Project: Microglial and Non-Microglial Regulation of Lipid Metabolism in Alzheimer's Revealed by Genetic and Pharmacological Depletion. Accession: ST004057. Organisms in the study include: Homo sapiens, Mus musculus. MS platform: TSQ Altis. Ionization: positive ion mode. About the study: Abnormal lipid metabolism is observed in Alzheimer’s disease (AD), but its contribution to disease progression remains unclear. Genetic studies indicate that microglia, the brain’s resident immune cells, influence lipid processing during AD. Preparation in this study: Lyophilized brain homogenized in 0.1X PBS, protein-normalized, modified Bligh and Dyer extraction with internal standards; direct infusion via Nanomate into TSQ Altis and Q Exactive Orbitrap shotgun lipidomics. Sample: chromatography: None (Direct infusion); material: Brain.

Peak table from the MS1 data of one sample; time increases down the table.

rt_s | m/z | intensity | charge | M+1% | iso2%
37 | 557.2 | 4.1e5 | - | - | -
37 | 626.4 | 3.8e5 | - | - | -
37 | 687.0 | 3.7e5 | - | - | -
37 | 560.4 | 3.5e5 | - | - | -
37 | 592.0 | 3.3e5 | - | - | -
37 | 715.3 | 3.0e5 | - | - | -
37 | 920.2 | 2.8e5 | - | - | -
37 | 559.4 | 4.9e5 | - | - | -
37 | 748.9 | 4.6e5 | - | - | -
37 | 827.3 | 4.5e5 | - | - | -
37 | 892.5 | 4.2e5 | - | - | -
37 | 555.5 | 3.4e5 | - | - | -
37 | 577.5 | 3.2e5 | - | - | -
37 | 581.8 | 3.0e5 | - | - | -
37 | 913.7 | 2.9e5 | - | - | -
38 | 948.7 | 5.4e5 | - | - | -
38 | 730.1 | 3.9e5 | - | - | -
38 | 853.6 | 3.8e5 | - | - | -
38 | 898.7 | 3.3e5 | - | - | -
38 | 917.4 | 3.3e5 | - | - | -
38 | 684.8 | 3.3e5 | - | - | -
38 | 889.5 | 3.3e5 | - | - | -
38 | 936.8 | 3.3e5 | - | - | -
38 | 603.8 | 3.2e5 | - | - | -
38 | 612.4 | 3.2e5 | - | - | -
38 | 880.4 | 6.4e5 | - | - | -
38 | 896.6 | 4.3e5 | - | - | -
38 | 591.2 | 3.6e5 | - | - | -
38 | 685.4 | 3.6e5 | - | - | -
38 | 938.5 | 3.5e5 | - | - | -
38 | 844.2 | 3.3e5 | - | - | -
38 | 732.8 | 3.1e5 | - | - | -
38 | 961.4 | 3.0e5 | - | - | -
39 | 525.6 | 1.0e6 | - | - | -
39 | 761.5 | 8.0e5 | 1 | 60 | -
39 | 843.6 | 4.1e5 | - | - | -
39 | 698.4 | 3.9e5 | - | - | -
39 | 747.1 | 3.5e5 | - | - | -
39 | 823.7 | 3.2e5 | - | - | -
39 | 865.1 | 3.0e5 | - | - | -
39 | 857.8 | 3.0e5 | - | - | -
39 | 806.6 | 7.6e5 | - | - | -
39 | 535.2 | 6.1e5 | - | - | -
39 | 508.3 | 5.8e5 | - | - | -
39 | 533.3 | 5.1e5 | - | - | -
39 | 776.9 | 4.4e5 | - | - | -
39 | 645.5 | 4.2e5 | - | - | -
39 | 639.9 | 3.2e5 | - | - | -
39 | 937.3 | 3.0e5 | - | - | -
39 | 514.0 | 3.0e5 | - | - | -
39 | 924.5 | 2.9e5 | - | - | -
40 | 598.3 | 8.1e5 | - | - | -
40 | 752.7 | 5.0e5 | - | - | -
40 | 601.5 | 4.5e5 | - | - | -
40 | 687.5 | 4.0e5 | - | - | -
40 | 857.5 | 3.7e5 | - | - | -
40 | 615.4 | 3.6e5 | - | - | -
40 | 643.8 | 3.3e5 | - | - | -
40 | 982.5 | 2.8e5 | 1 | 93 | -
40 | 933.6 | 4.1e5 | - | - | -
40 | 973.7 | 3.0e5 | - | - | -
40 | 514.8 | 2.8e5 | - | - | -
41 | 688.4 | 4.3e5 | - | - | -
41 | 588.3 | 3.2e5 | - | - | -
41 | 668.5 | 3.0e5 | - | - | -
41 | 510.3 | 7.6e5 | - | - | -
41 | 511.2 | 5.0e5 | - | - | -
41 | 957.6 | 3.0e5 | - | - | -
41 | 988.0 | 2.8e5 | - | - | -
42 | 996.5 | 3.7e5 | - | - | -
42 | 654.9 | 3.0e5 | - | - | -
42 | 621.8 | 2.8e5 | - | - | -
42 | 650.0 | 3.3e5 | - | - | -
42 | 558.3 | 3.3e5 | - | - | -
42 | 577.8 | 3.1e5 | - | - | -
42 | 975.7 | 2.8e5 | - | - | -
43 | 865.6 | 3.6e5 | - | - | -
43 | 973.9 | 3.2e5 | 1 | 61 | -
43 | 998.5 | 2.9e5 | - | - | -
43 | 984.6 | 2.8e5 | - | - | -
43 | 927.9 | 2.8e5 | - | - | -
43 | 566.9 | 5.5e5 | - | - | -
43 | 668.2 | 4.1e5 | - | - | -
43 | 576.5 | 4.0e5 | - | - | -
43 | 897.2 | 3.8e5 | - | - | -
43 | 987.5 | 3.6e5 | - | - | -
43 | 886.6 | 2.9e5 | - | - | -
43 | 522.0 | 2.8e5 | - | - | -
43 | 720.5 | 2.8e5 | - | - | -
44 | 750.8 | 4.6e5 | - | - | -
44 | 508.7 | 4.4e5 | - | - | -
44 | 690.4 | 4.1e5 | - | - | -
44 | 592.8 | 3.8e5 | - | - | -
44 | 941.6 | 3.8e5 | - | - | -
44 | 706.9 | 3.2e5 | - | - | -
44 | 586.8 | 3.1e5 | - | - | -
44 | 903.2 | 3.1e5 | - | - | -
44 | 779.5 | 1.3e6 | - | - | -
44 | 780.5 | 1.2e6 | - | - | -
44 | 753.5 | 5.9e5 | - | - | -
44 | 863.5 | 4.3e5 | - | - | -
44 | 639.5 | 3.9e5 | - | - | -
44 | 581.3 | 3.7e5 | 1 | 57 | -
44 | 591.6 | 3.0e5 | - | - | -
44 | 991.7 | 2.8e5 | - | - | -
45 | 532.4 | 5.9e5 | - | - | -
45 | 773.1 | 5.6e5 | - | - | -
45 | 583.9 | 4.1e5 | - | - | -
45 | 554.1 | 3.9e5 | - | - | -
45 | 913.8 | 3.7e5 | - | - | -
45 | 890.1 | 3.0e5 | - | - | -
45 | 822.9 | 3.0e5 | - | - | -
45 | 594.3 | 6.0e5 | - | - | -
45 | 519.2 | 5.1e5 | - | - | -
45 | 968.5 | 4.0e5 | 1 | 77 | -
45 | 699.5 | 3.4e5 | - | - | -
45 | 577.5 | 3.4e5 | - | - | -
45 | 521.5 | 3.0e5 | - | - | -
46 | 583.3 | 4.5e5 | - | - | -
46 | 956.4 | 3.2e5 | - | - | -
46 | 734.9 | 2.9e5 | - | - | -
46 | 602.6 | 3.8e5 | - | - | -
46 | 802.1 | 3.8e5 | - | - | -
46 | 747.8 | 3.2e5 | - | - | -
46 | 714.7 | 3.0e5 | - | - | -
46 | 557.7 | 2.8e5 | - | - | -
47 | 569.4 | 1.2e6 | - | - | -
47 | 870.3 | 4.4e5 | 1 | 82 | -
47 | 613.7 | 3.7e5 | - | - | -
47 | 869.6 | 3.7e5 | - | - | -
47 | 805.0 | 3.2e5 | - | - | -
47 | 873.5 | 3.2e5 | - | - | -
47 | 675.6 | 2.8e5 | - | - | -
47 | 537.0 | 5.7e5 | - | - | -
47 | 974.6 | 3.7e5 | 1 | 64 | -
47 | 875.2 | 3.1e5 | - | - | -
47 | 923.5 | 2.9e5 | - | - | -
48 | 786.3 | 5.7e5 | - | - | -
48 | 717.4 | 5.4e5 | - | - | -
48 | 631.2 | 5.1e5 | - | - | -
48 | 901.5 | 4.5e5 | - | - | -
48 | 624.8 | 4.4e5 | - | - | -
48 | 718.3 | 4.1e5 | - | - | -
48 | 533.0 | 4.0e5 | - | - | -
48 | 904.6 | 3.6e5 | - | - | -
48 | 894.5 | 3.4e5 | - | - | -
48 | 962.4 | 3.1e5 | - | - | -
48 | 642.3 | 5.9e5 | 1 | 52 | -
48 | 640.2 | 4.7e5 | 1 | 60 | -
48 | 631.9 | 4.0e5 | - | - | -
48 | 609.5 | 3.9e5 | - | - | -
48 | 935.4 | 3.2e5 | - | - | -
48 | 869.3 | 3.0e5 | - | - | -
49 | 758.5 | 5.6e5 | - | - | -
49 | 619.4 | 4.1e5 | - | - | -
49 | 938.5 | 3.3e5 | - | - | -
49 | 646.3 | 3.0e5 | - | - | -
49 | 761.9 | 2.8e5 | - | - | -
49 | 724.4 | 1.1e6 | - | - | -
49 | 961.7 | 5.6e5 | 1 | 66 | -
49 | 650.4 | 4.4e5 | - | - | -
49 | 932.8 | 3.2e5 | - | - | -
49 | 940.4 | 3.1e5 | - | - | -
49 | 898.4 | 3.0e5 | - | - | -
49 | 859.3 | 2.9e5 | - | - | -
50 | 625.2 | 5.9e5 | - | - | -
50 | 914.8 | 4.1e5 | - | - | -
50 | 610.2 | 4.1e5 | - | - | -
50 | 660.4 | 4.0e5 | - | - | -
50 | 587.2 | 3.8e5 | - | - | -
50 | 620.4 | 3.4e5 | - | - | -
50 | 907.5 | 3.0e5 | - | - | -
50 | 919.0 | 2.9e5 | - | - | -
50 | 985.6 | 2.9e5 | 1 | 67 | -
50 | 612.1 | 2.9e5 | - | - | -
50 | 747.0 | 4.2e5 | - | - | -
50 | 837.7 | 4.1e5 | - | - | -
50 | 730.2 | 3.8e5 | - | - | -
50 | 851.8 | 3.7e5 | - | - | -
50 | 568.0 | 3.5e5 | - | - | -
50 | 889.5 | 3.2e5 | - | - | -
50 | 891.5 | 3.1e5 | - | - | -
50 | 624.2 | 2.8e5 | - | - | -
51 | 669.3 | 6.9e5 | - | - | -
51 | 709.5 | 6.6e5 | - | - | -
51 | 710.5 | 6.1e5 | - | - | -
51 | 708.5 | 5.8e5 | - | - | -
51 | 707.4 | 5.6e5 | - | - | -
51 | 614.5 | 5.2e5 | - | - | -
51 | 704.6 | 4.8e5 | - | - | -
51 | 855.7 | 4.3e5 | - | - | -
51 | 666.4 | 4.0e5 | - | - | -
51 | 645.0 | 3.5e5 | - | - | -
51 | 965.5 | 3.0e5 | - | - | -
51 | 953.3 | 3.0e5 | - | - | -
51 | 549.9 | 9.0e5 | - | - | -
51 | 508.8 | 6.1e5 | - | - | -
51 | 572.7 | 5.5e5 | - | - | -
51 | 515.2 | 4.8e5 | - | - | -
51 | 675.3 | 3.9e5 | - | - | -
